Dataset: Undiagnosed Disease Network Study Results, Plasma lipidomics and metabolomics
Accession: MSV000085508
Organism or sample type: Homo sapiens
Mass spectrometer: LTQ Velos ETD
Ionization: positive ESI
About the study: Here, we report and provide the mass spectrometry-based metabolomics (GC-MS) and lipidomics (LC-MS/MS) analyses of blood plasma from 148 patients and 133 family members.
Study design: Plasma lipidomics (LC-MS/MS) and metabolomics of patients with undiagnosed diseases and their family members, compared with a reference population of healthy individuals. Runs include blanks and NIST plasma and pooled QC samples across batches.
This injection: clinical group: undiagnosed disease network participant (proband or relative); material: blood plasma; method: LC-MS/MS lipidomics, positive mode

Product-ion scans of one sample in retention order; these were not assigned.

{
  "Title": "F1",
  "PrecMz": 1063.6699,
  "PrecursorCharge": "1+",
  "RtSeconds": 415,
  "moz": [104.1068, 105.1101, 125.0000, 184.0733, 258.1098, 483.2486, 484.2515, 485.2542, 502.3289, 520.3397, 526.3294, 542.3239, 543.3257, 544.3390],
  "y": [67, 2, 4, 100, 3, 12, 15, 8, 8, 41, 9, 3, 4, 39]
}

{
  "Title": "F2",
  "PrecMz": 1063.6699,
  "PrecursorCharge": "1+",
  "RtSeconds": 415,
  "moz": [483.2869, 484.2922, 485.2590, 502.3647, 520.3506, 526.3402, 534.3823, 542.3407, 543.3908, 544.3578, 558.3948, 623.4509, 624.5877, 647.4500, 1004.7358],
  "y": [3, 4, 3, 12, 80, 13, 6, 14, 22, 100, 5, 25, 2, 28, 2]
}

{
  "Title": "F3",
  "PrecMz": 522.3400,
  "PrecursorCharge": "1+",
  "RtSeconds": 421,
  "moz": [104.1068, 105.1101, 106.1107, 184.0733, 185.0770, 186.0778, 339.2800, 504.3362, 522.3461],
  "y": [45, 16, 2, 100, 39, 28, 2, 13, 28]
}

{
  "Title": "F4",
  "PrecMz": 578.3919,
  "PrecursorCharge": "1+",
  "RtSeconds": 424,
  "moz": [147.1407, 165.2070, 263.3042, 279.2249, 349.3843, 355.2472, 403.4075, 421.3106, 422.3549, 464.4217, 519.4502, 520.3088, 523.3511, 535.2484, 541.3965, 542.4536, 545.3537, 559.4767, 560.4294, 561.4804],
  "y": [4, 3, 3, 5, 3, 2, 4, 5, 4, 3, 2, 100, 2, 2, 5, 6, 2, 27, 32, 4]
}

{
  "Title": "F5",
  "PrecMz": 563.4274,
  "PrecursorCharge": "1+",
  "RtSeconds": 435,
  "moz": [247.1670, 339.2504, 563.4275],
  "y": [12, 100, 28]
}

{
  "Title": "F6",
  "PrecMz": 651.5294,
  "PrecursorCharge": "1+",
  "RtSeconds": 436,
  "moz": [163.1118, 184.0732, 219.1744, 377.0909, 539.1957, 595.2581],
  "y": [18, 6, 100, 4, 9, 36]
}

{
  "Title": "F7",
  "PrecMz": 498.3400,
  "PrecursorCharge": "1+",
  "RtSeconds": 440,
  "moz": [104.1067, 184.0734, 185.0771, 186.0779, 480.3354],
  "y": [4, 100, 41, 33, 2]
}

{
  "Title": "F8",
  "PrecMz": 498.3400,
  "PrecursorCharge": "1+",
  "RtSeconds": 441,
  "moz": [184.1074, 185.0935, 186.0927, 478.3990, 479.4067, 480.3728],
  "y": [82, 39, 23, 5, 27, 100]
}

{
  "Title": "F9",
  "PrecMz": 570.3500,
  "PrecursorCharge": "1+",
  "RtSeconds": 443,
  "moz": [104.1068, 184.0733, 258.1102, 510.2668, 511.2701, 552.3455, 570.3558],
  "y": [58, 100, 2, 14, 10, 9, 15]
}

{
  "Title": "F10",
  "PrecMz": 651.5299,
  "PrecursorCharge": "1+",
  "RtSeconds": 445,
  "moz": [184.0539, 202.9728, 219.1965, 341.2668, 495.3745, 519.2869, 531.2991, 551.4275, 566.3764, 569.3980, 575.4702, 591.3432, 592.5012, 593.4128, 595.2676, 601.4943, 607.5550, 615.4852, 619.4435, 620.5033, 633.5255, 634.4389],
  "y": [14, 4, 32, 7, 7, 4, 4, 4, 6, 20, 7, 15, 6, 35, 100, 4, 8, 6, 29, 7, 45, 11]
}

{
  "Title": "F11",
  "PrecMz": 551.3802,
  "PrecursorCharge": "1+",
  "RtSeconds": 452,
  "moz": [104.1068, 146.9818, 346.3333, 368.3152, 492.3073, 551.3813],
  "y": [2, 100, 57, 6, 98, 20]
}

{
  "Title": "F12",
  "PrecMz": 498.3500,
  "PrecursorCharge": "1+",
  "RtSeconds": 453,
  "moz": [104.1068, 105.1101, 184.0733, 185.0770, 186.0778, 479.3328, 480.3351, 498.3462],
  "y": [40, 12, 100, 36, 21, 4, 8, 20]
}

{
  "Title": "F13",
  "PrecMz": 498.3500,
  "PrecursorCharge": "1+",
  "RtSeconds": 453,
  "moz": [104.1261, 105.1248, 184.0517, 185.0311, 478.6969, 479.3575, 480.2069],
  "y": [7, 3, 30, 10, 3, 100, 26]
}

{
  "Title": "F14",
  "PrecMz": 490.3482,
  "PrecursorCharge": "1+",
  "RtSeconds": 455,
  "moz": [252.2002, 266.0749, 341.2621, 363.4248, 367.2493, 371.3872, 401.8669, 406.8105, 430.3990, 431.3247, 432.2981, 436.4484, 447.3473, 454.3889, 455.3890, 458.4200, 460.5648, 471.4013, 472.4895, 473.4199, 478.4208, 481.2350],
  "y": [52, 9, 7, 8, 9, 10, 7, 7, 30, 23, 23, 8, 13, 25, 11, 13, 9, 14, 100, 52, 15, 11]
}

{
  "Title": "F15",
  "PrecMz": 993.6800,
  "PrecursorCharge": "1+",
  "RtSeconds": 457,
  "moz": [104.1068, 105.1101, 124.9997, 184.0733, 185.0770, 186.0778, 258.1100, 478.3293, 479.3329, 480.3357, 496.3400, 497.3432, 498.3459],
  "y": [62, 11, 3, 100, 19, 7, 3, 7, 12, 7, 40, 61, 39]
}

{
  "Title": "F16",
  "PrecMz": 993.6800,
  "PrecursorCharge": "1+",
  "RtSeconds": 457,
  "moz": [478.3794, 479.3857, 480.3940, 496.4211, 497.4016, 498.3655, 510.4385, 511.4007, 512.4073, 599.4778, 600.5070, 601.4882, 934.6944],
  "y": [12, 18, 11, 72, 100, 65, 4, 7, 5, 18, 36, 33, 2]
}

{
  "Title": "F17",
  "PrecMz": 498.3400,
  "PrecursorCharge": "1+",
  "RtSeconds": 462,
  "moz": [104.1068, 105.1102, 124.9996, 184.0733, 185.0770, 186.0777, 315.2789, 480.3346, 498.3459],
  "y": [46, 15, 2, 100, 42, 28, 3, 11, 30]
}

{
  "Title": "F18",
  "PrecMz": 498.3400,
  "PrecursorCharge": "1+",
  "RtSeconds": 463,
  "moz": [104.0525, 105.0635, 184.0344, 185.0298, 186.0185, 478.3156, 479.3260, 480.2959],
  "y": [6, 2, 20, 9, 6, 5, 26, 100]
}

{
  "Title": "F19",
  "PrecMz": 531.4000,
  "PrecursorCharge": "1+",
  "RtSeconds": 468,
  "moz": [104.1068, 105.1101, 184.0733, 185.0770, 186.0777, 348.3400, 513.3952, 531.4041],
  "y": [43, 13, 100, 38, 27, 2, 13, 32]
}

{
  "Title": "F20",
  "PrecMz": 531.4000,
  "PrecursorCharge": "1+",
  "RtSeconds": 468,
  "moz": [184.1049, 185.0981, 186.0660, 511.4482, 512.4944, 513.4433],
  "y": [22, 9, 5, 4, 35, 100]
}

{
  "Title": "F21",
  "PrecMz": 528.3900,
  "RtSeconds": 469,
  "moz": [104.1067, 179.8075, 184.0732, 246.0975, 324.9051, 510.3811, 528.3945],
  "y": [36, 2, 100, 2, 2, 10, 33]
}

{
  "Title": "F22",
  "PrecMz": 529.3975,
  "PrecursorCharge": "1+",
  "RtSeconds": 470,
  "moz": [104.1068, 105.1101, 184.0732, 185.0770, 347.3374, 512.3923],
  "y": [39, 9, 100, 22, 3, 11]
}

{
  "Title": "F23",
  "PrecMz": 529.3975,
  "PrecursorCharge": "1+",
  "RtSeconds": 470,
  "moz": [184.0835, 185.0446, 511.4579, 512.4083],
  "y": [21, 4, 12, 100]
}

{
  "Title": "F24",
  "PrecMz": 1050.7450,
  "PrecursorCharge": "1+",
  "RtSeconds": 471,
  "moz": [104.1068, 124.9997, 184.0732, 258.1098, 504.3446, 511.3886, 522.3552, 529.3990],
  "y": [58, 3, 100, 3, 10, 10, 50, 51]
}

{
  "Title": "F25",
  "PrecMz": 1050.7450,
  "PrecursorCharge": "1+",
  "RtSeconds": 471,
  "moz": [504.3366, 511.3942, 522.3374, 528.5938, 529.3963, 536.3405, 543.4907, 625.4332, 632.5178, 991.6664],
  "y": [15, 17, 98, 4, 100, 7, 7, 33, 34, 2]
}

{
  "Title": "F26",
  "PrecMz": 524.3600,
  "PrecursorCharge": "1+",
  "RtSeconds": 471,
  "moz": [184.0329, 185.0453, 186.0602, 504.4120, 505.4036, 506.3550],
  "y": [21, 8, 5, 4, 22, 100]
}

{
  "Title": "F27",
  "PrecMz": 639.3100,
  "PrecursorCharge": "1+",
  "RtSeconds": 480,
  "moz": [337.0235, 338.0269, 339.0285, 393.0860, 394.0895, 395.0917, 470.1202, 471.1222, 525.1781, 526.1832, 527.1862, 582.2465, 583.2492, 639.3114],
  "y": [6, 6, 4, 6, 13, 11, 3, 4, 3, 19, 39, 23, 100, 11]
}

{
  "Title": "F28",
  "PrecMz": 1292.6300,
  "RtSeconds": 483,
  "moz": [638.3829, 656.2524, 852.7199, 974.3964, 975.0665, 975.7227],
  "y": [7, 18, 10, 100, 85, 4]
}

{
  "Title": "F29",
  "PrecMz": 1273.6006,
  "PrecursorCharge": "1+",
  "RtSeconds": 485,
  "moz": [95.0051, 142.1794, 156.0851, 172.0717, 176.9872, 374.3897, 393.0859, 405.0701, 421.9566, 469.0894, 509.1145, 525.1884, 526.1119, 581.2426, 582.2302, 637.3081, 763.8017, 808.0317, 946.4086, 1067.2500, 1074.9362, 1211.5819],
  "y": [3, 3, 3, 3, 4, 3, 10, 3, 4, 6, 4, 20, 3, 100, 3, 19, 3, 3, 4, 3, 3, 4]
}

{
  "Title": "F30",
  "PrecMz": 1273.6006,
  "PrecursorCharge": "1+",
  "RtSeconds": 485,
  "moz": [469.0302, 525.1167, 581.1649, 637.2404],
  "y": [3, 14, 39, 100]
}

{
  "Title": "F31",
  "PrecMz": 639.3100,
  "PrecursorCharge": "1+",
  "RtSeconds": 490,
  "moz": [337.0237, 338.0281, 339.0282, 359.2178, 393.0865, 394.0899, 395.0915, 471.1238, 526.1836, 527.1860, 582.2467, 583.2490, 639.3118],
  "y": [3, 3, 3, 2, 4, 8, 6, 3, 13, 31, 22, 100, 15]
}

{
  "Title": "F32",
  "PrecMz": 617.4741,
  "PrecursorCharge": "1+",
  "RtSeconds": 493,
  "moz": [337.1986, 338.1862, 339.1973, 532.2839, 599.4041, 617.4655],
  "y": [13, 1, 10, 1, 1, 100]
}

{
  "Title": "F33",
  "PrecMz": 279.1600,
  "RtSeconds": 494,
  "moz": [81.0976, 95.1006, 109.0562, 123.1173, 137.1402, 148.9884, 151.0411, 161.0466, 163.0786, 165.1263, 177.1591, 179.1416, 181.1752, 187.1295, 195.1147, 205.0367, 209.1091, 219.2321, 223.1715, 233.2504, 243.2411, 261.1862],
  "y": [6, 6, 6, 8, 13, 25, 8, 3, 4, 7, 3, 4, 5, 4, 12, 100, 12, 4, 8, 3, 26, 48]
}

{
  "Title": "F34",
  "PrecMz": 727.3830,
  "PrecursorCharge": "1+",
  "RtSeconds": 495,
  "moz": [143.0112, 176.0235, 260.8130, 290.2412, 327.8724, 369.1822, 410.1101, 513.0710, 525.1664, 557.2050, 613.2693, 639.9584, 669.3322, 725.4156, 727.3886],
  "y": [4, 5, 4, 4, 4, 30, 4, 4, 5, 16, 58, 4, 100, 4, 7]
}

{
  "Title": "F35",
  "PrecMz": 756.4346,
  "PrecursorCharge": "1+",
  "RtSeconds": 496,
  "moz": [181.0258, 245.0937, 283.1093, 313.1200, 369.1823, 557.2063, 613.2691, 669.3315],
  "y": [3, 2, 4, 9, 49, 28, 98, 100]
}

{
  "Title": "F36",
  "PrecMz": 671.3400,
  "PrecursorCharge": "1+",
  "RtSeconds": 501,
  "moz": [181.0260, 182.0291, 183.0306, 189.0297, 245.0940, 246.0970, 283.1090, 284.1120, 285.1142, 313.1197, 314.1228, 315.1264, 369.1819, 370.1856, 371.1883, 557.2104, 558.2092, 559.2120, 613.2584, 614.2708, 615.2748],
  "y": [15, 5, 3, 2, 4, 3, 7, 5, 3, 13, 17, 8, 37, 55, 45, 4, 25, 47, 2, 29, 100]
}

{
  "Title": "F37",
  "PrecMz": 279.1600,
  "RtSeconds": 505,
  "moz": [109.0999, 147.1597, 149.0373, 151.1398, 153.1879, 163.1414, 165.1664, 167.1805, 173.1355, 177.1803, 179.1657, 181.1237, 187.2325, 195.1087, 205.0503, 209.0779, 219.2524, 223.1802, 243.2488, 261.2500],
  "y": [6, 2, 23, 6, 3, 3, 4, 3, 3, 3, 6, 4, 3, 8, 100, 7, 3, 8, 17, 43]
}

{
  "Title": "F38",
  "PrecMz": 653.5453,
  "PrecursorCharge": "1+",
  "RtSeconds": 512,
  "moz": [109.1180, 129.9683, 129.9729, 184.0734, 185.0756, 373.1586, 375.1827, 390.1682, 393.1895, 401.7428, 413.1351, 471.7744, 511.2677, 621.4470, 635.3940],
  "y": [15, 15, 14, 100, 29, 29, 62, 20, 15, 21, 14, 18, 22, 23, 24]
}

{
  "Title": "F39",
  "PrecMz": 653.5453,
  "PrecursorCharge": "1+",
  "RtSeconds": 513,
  "moz": [184.0845, 338.1547, 371.1448, 373.2241, 375.1366, 511.2740, 529.4437, 541.2713, 545.5468, 563.4773, 569.3739, 571.2505, 583.2695, 593.1994, 594.3631, 595.4655, 597.3312, 609.5617, 617.4670, 621.4808, 635.4634, 636.5395],
  "y": [30, 12, 15, 79, 13, 54, 15, 12, 19, 12, 27, 24, 12, 35, 14, 100, 61, 17, 12, 47, 100, 31]
}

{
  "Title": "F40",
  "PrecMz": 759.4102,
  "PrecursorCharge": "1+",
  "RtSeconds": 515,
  "moz": [184.0730, 189.0305, 241.0618, 245.0935, 301.1566, 371.1980, 401.2082, 677.4051, 701.3580],
  "y": [3, 4, 10, 17, 3, 3, 100, 2, 14]
}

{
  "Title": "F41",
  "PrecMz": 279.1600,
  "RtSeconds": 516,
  "moz": [81.0679, 109.1236, 123.1620, 133.1674, 135.0840, 137.1214, 149.0210, 163.1496, 165.1955, 177.1631, 179.1295, 181.1646, 183.0301, 187.1746, 191.1876, 195.1283, 205.0592, 209.1794, 223.1323, 233.2394, 243.2838, 261.2104],
  "y": [4, 5, 7, 2, 2, 8, 24, 3, 5, 5, 4, 3, 3, 3, 4, 7, 100, 11, 8, 3, 18, 41]
}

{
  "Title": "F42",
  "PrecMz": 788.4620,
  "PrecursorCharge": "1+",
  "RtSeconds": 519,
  "moz": [184.0732, 189.0311, 241.0624, 245.0936, 301.1562, 371.1980, 401.2084, 701.3579],
  "y": [8, 5, 13, 20, 2, 4, 100, 11]
}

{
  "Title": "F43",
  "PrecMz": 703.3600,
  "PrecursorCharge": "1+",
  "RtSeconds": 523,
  "moz": [184.0734, 189.0311, 190.0348, 191.0366, 241.0625, 242.0658, 243.0680, 245.0936, 246.0972, 247.0990, 301.1551, 302.1590, 346.1492, 401.2087, 402.2122, 403.2148, 643.4246, 645.4342, 703.3622],
  "y": [3, 22, 9, 2, 25, 16, 7, 46, 30, 12, 2, 3, 2, 52, 100, 76, 2, 2, 4]
}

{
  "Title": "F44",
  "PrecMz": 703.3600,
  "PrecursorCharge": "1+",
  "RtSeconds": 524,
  "moz": [189.0220, 240.9756, 245.1264, 246.1210, 372.2168, 373.2548, 401.1848, 402.1790, 403.1688, 621.4384, 643.2318, 644.3876, 645.3993, 646.3199, 647.2572, 685.4539],
  "y": [3, 2, 4, 2, 3, 2, 61, 100, 91, 2, 4, 3, 3, 3, 10, 4]
}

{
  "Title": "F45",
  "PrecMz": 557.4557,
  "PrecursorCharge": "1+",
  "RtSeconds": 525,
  "moz": [265.2253, 279.1655, 369.3135, 387.2691, 397.4240, 401.3756, 409.4191, 415.3187, 423.3365, 437.3827, 441.3214, 445.4060, 451.3311, 473.3353, 487.3499, 501.4041, 503.4489, 521.4056, 522.4514, 539.3847, 540.4048, 549.0637],
  "y": [4, 5, 5, 4, 4, 3, 5, 8, 6, 5, 4, 4, 4, 4, 5, 3, 9, 67, 8, 100, 12, 3]
}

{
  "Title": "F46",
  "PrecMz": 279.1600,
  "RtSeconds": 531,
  "moz": [95.1195, 123.1063, 133.1576, 137.1784, 149.0121, 161.1780, 165.1476, 167.1664, 177.1669, 181.1149, 191.1259, 195.2363, 205.0480, 205.8166, 223.2239, 237.2867, 243.2882, 261.2353],
  "y": [6, 6, 2, 7, 26, 2, 4, 4, 6, 4, 4, 7, 100, 3, 7, 3, 20, 38]
}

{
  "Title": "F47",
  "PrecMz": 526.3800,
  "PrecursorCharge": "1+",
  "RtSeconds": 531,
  "moz": [104.1070, 184.0734, 185.0771, 186.0779, 508.3664, 526.3804],
  "y": [4, 100, 38, 27, 4, 3]
}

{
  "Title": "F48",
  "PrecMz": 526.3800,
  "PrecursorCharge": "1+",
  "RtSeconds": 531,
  "moz": [184.0523, 185.0596, 186.0413, 506.3534, 507.3707, 508.3669, 509.3635, 526.3833],
  "y": [71, 30, 21, 3, 3, 100, 2, 2]
}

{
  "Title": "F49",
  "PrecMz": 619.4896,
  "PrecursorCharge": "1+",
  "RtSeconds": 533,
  "moz": [337.2130, 338.3069, 339.2379, 340.2206, 601.4558, 619.4958],
  "y": [5, 4, 100, 6, 4, 75]
}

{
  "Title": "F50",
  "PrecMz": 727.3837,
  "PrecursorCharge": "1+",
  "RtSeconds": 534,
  "moz": [184.0903, 255.2822, 465.3115, 543.2963, 546.4617, 589.5680, 607.3431, 624.2549, 626.5242, 629.4716, 641.5938, 642.5665, 644.9614, 645.5700, 651.3002, 667.4952, 668.6267, 669.4850, 681.8266, 683.9008, 709.7089, 710.6425],
  "y": [15, 18, 14, 10, 37, 11, 31, 22, 13, 17, 11, 15, 34, 25, 9, 23, 33, 100, 10, 13, 15, 13]
}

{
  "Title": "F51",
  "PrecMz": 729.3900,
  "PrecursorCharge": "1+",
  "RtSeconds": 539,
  "moz": [267.1687, 345.1874, 357.1549, 449.0870, 473.3736, 501.2693, 546.3622, 574.0829, 613.6669, 614.3478, 637.0608, 639.4946, 644.4061, 647.3516, 669.3787, 670.3410, 671.3778, 683.8033, 687.2709, 693.4570, 696.6061, 711.3219],
  "y": [4, 3, 3, 4, 3, 4, 5, 3, 3, 12, 3, 3, 16, 11, 19, 100, 23, 3, 3, 4, 3, 4]
}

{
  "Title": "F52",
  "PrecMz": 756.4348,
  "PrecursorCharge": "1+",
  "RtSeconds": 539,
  "moz": [181.0261, 245.0931, 283.1096, 313.1201, 369.1824, 383.1987, 501.1436, 557.2067, 613.2693, 669.3322],
  "y": [5, 3, 6, 19, 52, 2, 2, 43, 100, 63]
}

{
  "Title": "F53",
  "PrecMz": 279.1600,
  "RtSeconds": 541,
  "moz": [109.1040, 123.1153, 137.1540, 149.0176, 151.1393, 177.2231, 179.1190, 181.1833, 187.1108, 191.2084, 195.1342, 205.0687, 209.2168, 223.1556, 243.2272, 261.2289, 262.3276],
  "y": [5, 4, 4, 22, 4, 3, 4, 4, 3, 2, 5, 100, 7, 7, 13, 34, 2]
}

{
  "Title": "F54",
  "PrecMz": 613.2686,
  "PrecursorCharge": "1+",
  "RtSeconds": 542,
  "moz": [181.0260, 184.0733, 189.0311, 227.0466, 245.0935, 257.0578, 283.1094, 297.1241, 313.1199, 327.1359, 369.1821, 383.1981, 501.1436, 557.2059, 613.2686],
  "y": [9, 2, 5, 5, 8, 3, 15, 3, 100, 3, 30, 2, 8, 85, 37]
}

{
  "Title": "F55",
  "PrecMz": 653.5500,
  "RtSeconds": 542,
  "moz": [123.0373, 128.9536, 131.9005, 137.8845, 146.9813, 169.9464, 184.0730, 221.8796, 224.1458, 279.0857, 288.8028, 297.1402, 305.1240, 314.8169, 371.1735, 373.1884, 420.2027, 529.3874],
  "y": [6, 16, 6, 8, 10, 7, 8, 8, 7, 7, 8, 7, 8, 7, 15, 100, 7, 48]
}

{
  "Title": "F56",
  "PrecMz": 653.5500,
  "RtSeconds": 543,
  "moz": [364.2532, 371.1378, 373.1416, 375.2824, 391.2276, 399.3449, 430.2274, 529.3944, 530.3986, 545.4642, 563.4712, 568.2835, 569.2035, 571.2231, 577.5895, 593.3068, 595.3420, 598.8587, 609.4899, 621.3886, 635.4124, 636.5090],
  "y": [6, 5, 100, 9, 15, 5, 17, 38, 6, 10, 13, 6, 5, 11, 4, 9, 39, 4, 10, 14, 26, 22]
}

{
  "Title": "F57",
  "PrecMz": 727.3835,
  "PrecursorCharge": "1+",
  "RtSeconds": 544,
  "moz": [187.0929, 340.2557, 411.3040, 440.2138, 447.2179, 448.2645, 471.3452, 565.4640, 613.3640, 628.6146, 629.4822, 640.4189, 642.3581, 645.4943, 646.5346, 656.5861, 666.3951, 667.4406, 668.7717, 669.4777, 686.4893, 708.7421],
  "y": [7, 10, 27, 6, 26, 11, 25, 5, 14, 8, 29, 17, 21, 65, 7, 9, 14, 57, 19, 100, 6, 24]
}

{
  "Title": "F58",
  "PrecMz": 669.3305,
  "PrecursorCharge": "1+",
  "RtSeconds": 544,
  "moz": [181.0261, 189.0316, 227.0473, 245.0936, 283.1096, 313.1201, 339.1721, 369.1825, 383.1996, 501.1432, 557.2064, 613.2694, 669.3316],
  "y": [19, 3, 3, 8, 12, 31, 3, 100, 3, 4, 51, 85, 39]
}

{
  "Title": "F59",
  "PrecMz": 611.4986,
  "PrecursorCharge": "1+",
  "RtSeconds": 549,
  "moz": [295.3319, 355.2135, 356.1698, 357.1260, 401.9570, 469.3803, 470.5018, 473.3372, 506.6196, 524.5629, 526.3681, 539.3785, 551.5564, 553.2748, 554.4087, 555.3710, 562.4567, 565.5768, 576.5834, 579.5991, 593.5743, 594.6665],
  "y": [14, 22, 66, 30, 13, 12, 21, 14, 15, 24, 14, 14, 15, 12, 23, 32, 14, 14, 15, 57, 100, 22]
}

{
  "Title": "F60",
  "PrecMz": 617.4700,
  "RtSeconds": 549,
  "moz": [104.1068, 335.2200, 337.2350, 339.2506, 487.2814, 617.4747],
  "y": [1, 1, 17, 7, 1, 100]
}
